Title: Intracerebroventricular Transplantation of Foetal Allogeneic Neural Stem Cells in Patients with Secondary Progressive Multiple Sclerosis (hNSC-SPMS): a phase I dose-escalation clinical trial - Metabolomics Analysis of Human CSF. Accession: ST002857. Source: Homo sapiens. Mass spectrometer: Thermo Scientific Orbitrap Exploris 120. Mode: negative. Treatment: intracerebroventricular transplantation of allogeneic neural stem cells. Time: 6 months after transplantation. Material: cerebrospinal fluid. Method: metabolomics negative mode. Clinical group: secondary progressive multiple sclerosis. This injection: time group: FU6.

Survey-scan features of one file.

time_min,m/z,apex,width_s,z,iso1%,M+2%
2.27,261.9845,2.7e5,2,-,-,-
2.27,408.2690,2.5e5,4,-,-,-
2.27,311.1687,1.2e6,11,-,-,-
2.27,343.1709,9.5e5,5,-,-,-
2.27,485.0202,8.6e5,2,-,-,-
2.27,432.0324,7.7e5,2,-,-,-
2.27,248.0800,5.1e5,10,-,-,-
2.27,403.2702,3.5e5,2,-,-,-
2.27,161.9136,3.3e5,6,-,-,-
2.28,134.8648,1.2e6,15,-,-,-
2.28,118.9269,1.0e6,6,-,-,-
2.28,155.0018,4.9e5,10,-,-,-
2.28,125.9004,3.6e5,16,-,-,-
2.28,526.2030,1.7e5,7,-,-,-
2.28,136.8632,7.5e5,4,-,-,-
2.28,226.9869,6.3e5,1,-,-,-
2.28,525.0416,3.9e5,3,-,-,-
2.28,147.9465,1.6e5,7,-,-,-
2.28,527.2534,1.2e5,1,-,-,-
2.28,453.0909,1.2e6,1,-,-,-
2.28,507.0124,1.1e6,1,-,-,-
2.28,471.0795,9.6e5,1,-,-,-
2.28,743.1391,8.6e5,1,1,56,-
2.28,509.0099,7.1e5,1,-,-,-
2.28,581.1039,6.8e5,1,-,-,-
2.28,503.0690,4.3e5,1,-,-,-
2.28,531.1008,3.4e5,1,-,-,-
2.28,689.2884,2.9e5,1,-,-,-
2.29,388.1555,1.1e6,2,-,-,-
2.29,515.1808,3.2e5,1,-,-,-
2.29,418.3441,1.9e5,7,-,-,-
2.29,419.0507,9.1e5,1,-,-,-
2.29,523.0622,8.2e5,1,1,34,-
2.29,505.0518,5.9e5,1,-,-,-
2.29,595.1018,5.8e5,1,-,-,-
2.29,166.9937,3.3e5,18,-,-,-
2.29,311.0629,3.0e5,1,-,-,-
2.29,366.1636,2.6e5,2,-,-,-
2.29,367.1610,2.1e5,3,-,-,-
2.29,169.8337,1.7e5,3,-,-,-
2.30,501.0689,8.7e5,1,1,42,-
2.30,463.0954,8.4e5,1,-,-,-
2.30,301.0058,8.3e5,1,-,-,-
2.30,136.8632,6.6e5,10,-,-,-
2.30,526.0911,5.3e5,1,-,-,-
2.30,242.0385,5.0e5,2,-,-,-
2.30,282.9949,4.5e5,2,-,-,-
2.30,227.0220,4.4e5,1,-,-,-
2.30,167.0201,4.3e5,1,-,-,-
2.30,929.1325,3.3e5,8,-,-,-
2.30,536.3810,2.8e5,7,-,-,-
2.30,597.0999,2.5e5,1,-,-,-
2.30,953.1221,2.4e5,1,1,55,70
2.30,255.1967,2.3e5,1,-,-,-
2.30,161.0456,2.0e5,5,-,-,-
2.30,74.9908,1.9e5,2,-,-,-
2.30,285.0652,1.7e5,4,-,-,-
2.30,445.0848,1.3e6,1,-,-,-
2.30,387.0972,1.2e6,1,-,-,-
2.30,356.0843,9.2e5,1,-,-,-
2.30,519.1036,8.4e5,1,-,-,-
2.30,463.0590,8.4e5,3,1,44,19
2.30,134.8661,7.9e5,19,-,-,-
2.30,357.0136,7.3e5,3,-,-,-
2.30,525.2012,6.1e5,4,-,-,-
2.30,376.0742,5.6e5,1,-,-,-
2.30,216.8538,5.1e5,12,-,-,-
2.30,619.2830,4.7e5,1,1,49,-
2.30,669.1751,3.2e5,3,-,-,-
2.30,236.0963,2.8e5,9,-,-,-
2.30,89.0421,2.7e5,1,-,-,-
2.30,745.1187,2.7e5,1,-,-,-
2.30,614.3581,2.3e5,3,-,-,-
2.30,520.3934,2.1e5,2,-,-,-
2.30,392.3173,2.1e5,5,-,-,-
2.30,112.9550,2.0e5,3,-,-,-
2.30,279.1637,1.4e5,5,-,-,-
2.30,535.4023,1.3e5,2,-,-,-
2.30,747.1162,1.2e5,2,-,-,-
2.31,729.1417,1.4e6,2,1,43,38
2.31,689.1449,1.1e6,2,1,70,32
2.31,595.1197,1.1e6,3,1,34,20
2.31,593.1227,6.0e5,3,-,-,-
2.31,593.3731,3.5e5,9,-,-,-
2.31,512.0387,3.0e5,2,-,-,-
2.31,443.1416,2.9e5,2,-,-,-
2.31,426.1879,2.3e5,6,-,-,-
2.31,715.1260,1.9e5,4,-,-,-
2.31,399.2752,1.8e5,1,-,-,-
2.31,781.0944,1.6e5,1,-,-,-
2.31,717.1244,1.5e5,2,-,-,-
2.31,221.8005,1.5e5,5,-,-,-
2.31,613.0761,1.2e5,2,-,-,-
2.31,128.0353,1.1e5,2,-,-,-
2.31,271.2279,7.7e5,2,1,24,-
2.31,487.0168,6.1e5,2,1,35,-
2.31,662.0561,5.7e5,1,1,60,46
2.31,594.1223,4.1e5,2,-,-,-
2.31,391.0196,2.4e5,3,-,-,-
2.31,326.1878,2.2e5,5,-,-,-
2.31,579.0704,1.6e5,2,-,-,-
2.31,805.1044,1.6e5,7,-,-,-
2.31,677.5497,1.6e5,3,-,-,-
2.31,716.1269,1.6e5,2,-,-,-
2.31,340.2032,1.6e5,5,-,-,-
2.31,732.1166,1.5e5,4,-,-,-
2.31,129.0557,1.5e5,5,-,-,-
2.31,277.1843,1.5e5,7,-,-,-
2.31,224.8035,1.3e5,4,-,-,-
2.32,89.0244,4.4e5,2,-,-,-
2.32,945.1834,4.0e5,4,1,53,46
2.32,617.1014,1.3e5,2,-,-,-
2.32,256.8464,1.1e5,4,-,-,-
2.32,179.0562,8.1e4,2,-,-,-
2.32,376.0409,8.3e5,1,-,-,-
2.32,269.2122,5.2e5,2,1,19,-
2.32,705.0971,4.8e5,3,1,47,81
2.32,306.1967,4.0e5,8,-,-,-
2.32,943.1842,3.2e5,4,1,77,-
2.32,655.0684,1.9e5,2,-,-,-
2.32,248.5817,1.5e5,4,-,-,-
2.32,427.1822,1.2e5,6,-,-,-
2.32,733.1164,1.2e5,3,-,-,-
2.32,95.9523,7.5e4,2,-,-,-
2.32,118.9183,7.3e4,5,-,-,-
2.32,371.0659,1.4e6,1,-,-,-
2.32,372.0648,3.8e5,1,-,-,-
2.32,197.1547,3.6e5,2,-,-,-
2.32,446.2421,2.8e5,11,-,-,-
2.32,284.2676,1.3e5,4,-,-,-
2.32,393.1592,1.2e5,1,-,-,-
2.32,103.0037,1.1e5,4,-,-,-
2.33,501.0688,6.2e5,2,-,-,-
2.33,65.0145,4.9e5,4,-,-,-
2.33,670.1210,3.7e5,2,1,57,-
2.33,156.9123,1.5e5,2,-,-,-
2.33,897.1534,1.4e5,4,-,-,-
2.33,372.2940,1.4e5,2,-,-,-
2.33,403.3248,1.4e5,4,-,-,-
2.33,404.2922,9.7e4,2,-,-,-
2.33,114.9493,8.3e4,2,-,-,-
2.33,958.1506,7.2e4,3,-,-,-
2.33,934.1297,7.0e4,2,-,-,-
2.33,499.0721,1.3e6,2,-,-,-
2.33,221.1547,7.6e5,1,-,-,-
2.33,123.9021,7.0e5,21,-,-,-
2.33,445.0848,5.6e5,2,-,-,-
2.33,669.1205,5.0e5,3,-,-,-
2.33,526.0909,4.4e5,2,1,34,21
2.33,333.1380,2.3e5,1,-,-,-
2.33,447.0813,2.1e5,1,-,-,-
2.33,253.0753,2.0e5,1,-,-,-
2.33,171.1027,1.2e5,2,-,-,-
2.33,734.1142,1.2e5,1,-,-,-
2.33,653.0476,9.9e4,2,-,-,-
2.33,503.1624,7.7e4,2,-,-,-
2.34,429.3009,2.3e5,1,-,-,-
2.34,261.9846,9.4e4,3,-,-,-
2.34,355.2491,1.3e5,2,-,-,-
2.34,401.1408,1.3e5,5,-,-,-
2.34,443.1956,8.7e4,2,-,-,-
2.34,134.0472,7.1e4,2,-,-,-
2.35,485.0200,1.2e6,1,1,32,-
2.35,333.2284,1.0e6,1,-,-,-
2.35,509.0645,8.7e5,1,-,-,-
2.35,659.0270,1.2e5,3,-,-,-
2.35,118.0159,1.0e5,5,-,-,-
2.35,413.0156,9.0e5,1,-,-,-
2.35,436.0410,8.7e5,1,-,-,-
2.35,507.0308,7.6e5,1,-,-,-
2.35,357.0133,4.2e5,1,1,32,-
2.35,437.0595,4.1e5,1,-,-,-
2.35,377.0390,3.9e5,1,-,-,-
2.35,437.1277,3.1e5,1,-,-,-
2.35,451.0941,2.5e5,1,-,-,-
2.35,366.1670,1.4e5,4,-,-,-
2.35,379.2442,1.0e5,5,-,-,-
2.35,367.2852,8.6e4,3,-,-,-
2.35,381.2599,7.5e4,2,-,-,-
2.35,100.9336,6.8e4,3,-,-,-
2.36,282.9951,3.7e5,1,-,-,-
2.36,315.0579,2.0e5,2,-,-,-
2.36,440.0688,1.8e5,2,-,-,-
2.36,462.1163,1.5e5,5,-,-,-
2.36,237.0440,1.4e5,1,-,-,-
2.36,594.3754,1.3e5,7,-,-,-
2.36,397.2545,1.3e5,5,-,-,-
2.36,793.1680,8.5e4,3,-,-,-
2.36,215.0328,7.2e4,4,-,-,-
2.36,614.5628,7.2e4,2,-,-,-
2.36,343.1710,1.0e6,6,-,-,-
2.36,366.2686,7.6e5,6,-,-,-
2.36,389.0403,4.8e5,3,-,-,-
2.36,515.0670,4.2e5,1,-,-,-
2.36,441.0657,2.5e5,2,-,-,-
2.36,293.1792,2.1e5,3,-,-,-
2.36,517.0641,1.8e5,2,-,-,-
2.36,535.4132,1.6e5,5,-,-,-
2.36,257.2122,8.0e4,3,-,-,-
2.36,823.1163,6.7e4,2,-,-,-
